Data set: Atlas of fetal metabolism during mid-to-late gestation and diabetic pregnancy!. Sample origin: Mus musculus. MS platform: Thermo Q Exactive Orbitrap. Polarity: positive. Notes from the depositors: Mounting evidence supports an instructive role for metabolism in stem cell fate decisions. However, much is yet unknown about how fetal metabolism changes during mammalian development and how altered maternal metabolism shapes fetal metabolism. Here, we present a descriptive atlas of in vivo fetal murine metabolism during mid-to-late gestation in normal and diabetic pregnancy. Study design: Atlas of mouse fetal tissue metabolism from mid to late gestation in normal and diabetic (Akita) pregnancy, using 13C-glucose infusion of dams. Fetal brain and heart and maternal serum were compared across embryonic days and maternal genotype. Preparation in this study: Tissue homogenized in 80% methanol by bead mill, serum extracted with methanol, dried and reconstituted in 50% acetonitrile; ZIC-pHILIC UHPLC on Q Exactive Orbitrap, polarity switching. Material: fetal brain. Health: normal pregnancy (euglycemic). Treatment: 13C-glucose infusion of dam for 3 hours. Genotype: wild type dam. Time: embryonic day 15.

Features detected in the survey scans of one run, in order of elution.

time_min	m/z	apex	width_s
23.18	308.0898	2.4e4	77
23.18	158.0960	2.4e4	21
23.18	226.1585	1.5e4	17
23.18	198.0908	9.8e3	14
23.18	195.1126	9.2e3	25
23.18	139.1226	9.1e3	14
23.18	313.3200	8.6e3	17
23.18	240.0471	5.4e3	36
23.24	218.2107	7.0e4	21
23.24	122.0599	5.5e4	25
23.24	144.0804	1.2e4	17
23.24	219.1485	7.9e3	72
23.24	234.0904	5.6e3	72
23.30	184.1691	1.8e4	35
23.30	138.0658	1.7e4	49
23.30	198.0548	8.1e3	18
23.36	147.0548	5.9e3	22
23.42	164.9702	9.0e3	115
23.42	202.9630	6.0e3	147
23.42	170.9969	4.2e3	76
23.42	239.1280	3.8e3	47
23.48	642.6003	4.2e3	36
23.54	151.0320	6.1e3	22
23.60	295.9715	6.7e3	219
23.60	298.3456	6.2e3	47
23.60	217.0813	5.2e3	226
23.60	300.9270	4.8e3	240
23.60	166.9656	3.5e3	47
23.66	212.0904	5.6e4	21
23.66	212.0590	1.6e4	29
23.66	200.9676	1.5e4	150
23.66	270.3143	8.9e3	47
23.72	242.2832	2.2e4	58
23.72	207.0170	1.0e4	148
23.72	181.9965	9.7e3	123
23.72	194.0047	5.3e3	116
23.72	216.9786	4.2e3	80
23.72	495.9326	4.2e3	108
23.72	183.0171	3.4e3	62
23.78	194.9968	2.9e4	123
23.78	214.2521	1.8e4	65
23.78	180.9811	1.5e4	129
23.78	196.0123	1.3e4	133
23.78	212.1729	1.3e4	29
23.78	196.9944	4.2e3	87
23.78	209.0122	3.9e3	62
23.78	294.1322	3.6e3	36
23.78	157.1332	3.6e3	69
23.84	178.9857	4.1e4	133
23.84	371.0278	4.3e3	69
23.90	193.0014	7.7e4	136
23.97	210.0278	1.2e4	140
23.97	169.0014	1.0e4	140
23.97	183.9920	4.5e3	58
23.97	392.9583	4.0e3	76
23.97	164.1358	3.7e3	36
24.03	299.3043	3.7e3	69
24.08	230.1299	4.5e3	29
24.15	244.2625	4.0e3	29
24.20	198.0076	5.3e3	126
24.33	285.1794	3.4e3	51
24.39	181.0140	3.7e3	69
24.45	343.2041	3.6e3	51
24.51	468.3875	3.8e3	151
24.63	171.0882	5.7e3	25
24.63	333.1881	3.9e3	29
24.63	269.2099	3.8e3	62
24.63	117.0910	3.6e3	93
24.75	212.0605	1.5e4	43
24.75	319.1651	4.3e3	176
24.75	119.0855	3.9e3	57
24.75	452.3927	3.8e3	97
24.75	209.0596	3.8e3	29
24.75	347.1950	3.6e3	129
24.75	306.2988	3.5e3	43
24.81	268.1895	3.9e3	75
24.81	331.1850	3.9e3	57
24.81	344.0332	3.7e3	36
24.81	242.1742	3.4e3	101
24.81	148.0964	3.4e3	40
24.87	212.0806	9.3e3	61
24.87	258.2781	5.0e3	61
24.87	199.1323	4.6e3	47
24.87	174.1484	4.1e3	207
24.87	344.2256	3.5e3	46
24.87	204.0860	3.5e3	32
24.87	229.1794	3.5e3	50
24.87	267.1705	3.5e3	40
24.93	251.1267	4.4e3	86
24.93	164.1358	3.6e3	39
24.93	201.1480	3.6e3	75
24.99	170.0809	3.8e3	40
24.99	254.1490	3.4e3	108
25.05	134.0806	4.0e3	128
25.05	157.1332	3.6e3	39
25.05	287.2204	3.6e3	64
25.05	141.0654	3.4e3	68
25.11	196.1174	4.8e3	133
25.17	199.0962	3.8e3	57
25.17	364.3402	3.3e3	112
25.22	212.0134	3.2e4	46
25.22	410.1827	3.9e3	86
25.22	243.1944	3.7e3	111
25.34	171.1036	5.2e3	68
25.34	218.1097	3.8e3	101
25.40	230.2470	5.8e4	43
25.40	212.1772	3.6e4	46
25.40	361.1738	3.5e3	93
25.46	212.1148	9.3e3	68
25.46	171.1199	7.1e3	68
25.46	159.1487	6.6e3	257
25.46	135.1165	6.1e3	247
25.52	409.2429	7.7e3	264
25.52	126.0741	3.6e3	32
25.52	139.0750	3.5e3	36
25.58	139.0862	3.7e3	61
25.58	268.1027	3.6e3	68
25.65	212.0577	1.1e4	29
25.65	230.1299	5.2e3	36
25.65	190.1157	3.9e3	64
25.65	254.1490	3.8e3	21
25.65	154.1222	3.6e3	46
25.70	304.2986	1.4e4	50
25.70	171.1028	5.4e3	131
25.70	268.1531	4.2e3	144
25.70	366.2089	4.2e3	133
25.70	170.0808	3.6e3	39
25.70	285.1795	3.4e3	54
25.76	229.1260	4.8e3	204
25.76	380.3353	4.0e3	154
25.82	212.1781	3.7e4	18
25.82	171.1050	5.9e3	103
25.82	341.2168	5.2e3	71
25.82	215.1382	3.7e3	71
25.88	212.0146	3.6e4	32
25.88	202.2159	2.1e4	43
25.88	208.9341	4.5e3	128
25.88	188.0913	4.1e3	115
25.88	242.1743	3.8e3	50
25.88	138.0546	3.7e3	32
25.88	262.9425	3.3e3	36
25.94	224.0907	4.4e3	268
25.94	385.1452	4.3e3	68
25.94	251.1266	4.2e3	36
25.94	278.0835	3.5e3	22
26.00	209.1528	4.4e3	222
26.00	488.9812	3.9e3	21
26.00	199.0963	3.5e3	36
26.00	164.0913	3.4e3	25
26.06	138.0910	3.6e3	75
26.06	224.1277	3.4e3	35
26.11	228.2677	8.7e3	71
26.11	327.0763	5.1e3	21
26.11	280.1532	4.9e3	172
26.11	146.1171	4.2e3	164
26.11	225.1836	4.0e3	136
26.11	194.1285	3.9e3	96
26.11	538.0107	3.9e3	53
26.11	112.0506	3.5e3	86
26.17	490.9783	5.7e3	39
26.17	343.2043	4.9e3	139
26.17	492.9752	3.9e3	14
26.17	205.1178	3.3e3	36
26.23	212.0113	3.8e4	64
26.29	241.2155	4.1e3	172
26.29	167.0812	4.1e3	179
26.29	180.1126	3.6e3	36
26.35	211.0961	3.8e3	53
26.41	324.1429	4.3e3	233
26.41	361.1742	4.1e3	25
26.41	240.1350	4.0e3	150
26.41	215.1016	3.7e3	68
26.47	200.2366	7.9e3	103
26.47	213.1950	4.9e3	60
26.47	148.0963	3.9e3	25
26.47	422.1835	3.5e3	36
26.53	157.1332	4.2e3	96
26.53	468.3876	3.7e3	18
26.53	117.0910	3.7e3	32
26.65	214.2160	6.6e3	61
26.65	239.2360	5.3e3	160
26.65	174.1847	5.1e3	39
26.65	382.0389	3.9e3	21
26.65	143.0699	3.9e3	89
26.65	202.1223	3.5e3	28
26.71	201.1478	4.0e3	25
26.77	158.1899	3.0e4	81
26.77	116.1070	4.0e3	188
26.77	242.1743	3.6e3	42
26.83	186.2212	3.6e4	196
26.83	171.1237	3.8e3	21
26.83	174.0756	3.6e3	39
26.88	212.0528	9.9e3	114
26.88	253.1469	4.3e3	157
26.88	150.0757	3.8e3	36
26.95	230.1170	4.1e3	60
26.95	285.1793	3.8e3	39
26.95	141.0655	3.6e3	21
27.07	241.2155	4.0e3	42
27.07	180.1126	3.9e3	52
27.07	333.1879	3.7e3	50
27.12	212.1748	4.6e4	42
27.12	284.2938	4.0e3	50
27.12	421.1986	3.9e3	39
27.12	361.1742	3.9e3	25
27.12	230.1298	3.6e3	21
27.18	460.0328	4.3e3	74
27.24	171.0900	7.8e3	25
27.30	433.0403	4.1e3	17
27.30	210.0714	3.6e3	25
27.42	177.0853	4.6e3	272
27.53	366.2091	5.1e3	96
27.53	89.0713	4.7e3	124
27.65	253.1467	3.6e3	28
27.65	241.1790	3.4e3	25
